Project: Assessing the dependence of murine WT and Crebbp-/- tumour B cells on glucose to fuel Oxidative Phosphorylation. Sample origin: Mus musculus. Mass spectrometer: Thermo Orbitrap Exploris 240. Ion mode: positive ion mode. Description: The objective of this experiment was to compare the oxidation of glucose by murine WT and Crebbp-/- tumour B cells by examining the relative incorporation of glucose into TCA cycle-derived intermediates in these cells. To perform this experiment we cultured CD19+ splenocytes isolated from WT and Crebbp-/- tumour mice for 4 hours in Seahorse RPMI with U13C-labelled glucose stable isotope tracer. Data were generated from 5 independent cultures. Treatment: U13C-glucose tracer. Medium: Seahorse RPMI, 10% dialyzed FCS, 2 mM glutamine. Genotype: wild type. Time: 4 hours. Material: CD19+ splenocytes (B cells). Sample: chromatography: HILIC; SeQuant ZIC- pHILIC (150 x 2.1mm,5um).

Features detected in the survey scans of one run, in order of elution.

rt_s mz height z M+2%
908 79.648 1.9e5 - -
908 728.323 1.8e5 - -
908 706.341 1.6e5 - -
908 612.870 1.4e5 - -
908 88.979 1.3e5 - -
908 528.856 1.2e5 - -
908 163.133 9.7e4 - -
908 896.288 9.6e4 - -
908 874.306 8.7e4 - -
908 532.833 7.9e4 - -
908 832.816 7.4e4 - -
908 168.976 6.8e4 - -
908 79.725 6.7e4 - -
908 582.340 6.3e4 - -
908 360.897 5.1e4 - -
909 758.821 9.1e5 1 -
909 696.821 5.4e5 1 -
909 770.314 3.2e5 2 -
909 844.777 2.9e5 - -
909 161.107 2.9e5 - -
909 420.867 2.8e5 - -
909 875.777 2.0e5 - -
909 826.740 2.0e5 - -
909 550.838 1.5e5 - -
909 128.973 1.4e5 - -
909 317.916 1.4e5 - -
909 102.974 1.4e5 - -
909 579.866 1.2e5 - -
909 252.025 1.1e5 - -
909 75.201 1.1e5 - -
909 790.323 1.1e5 - -
909 603.820 1.1e5 - -
909 666.323 1.0e5 - -
909 442.875 1.0e5 - -
909 784.736 9.6e4 - -
909 128.944 8.8e4 - -
909 209.973 8.7e4 - -
909 561.829 8.4e4 - -
909 625.789 8.0e4 - -
909 708.314 7.3e4 - -
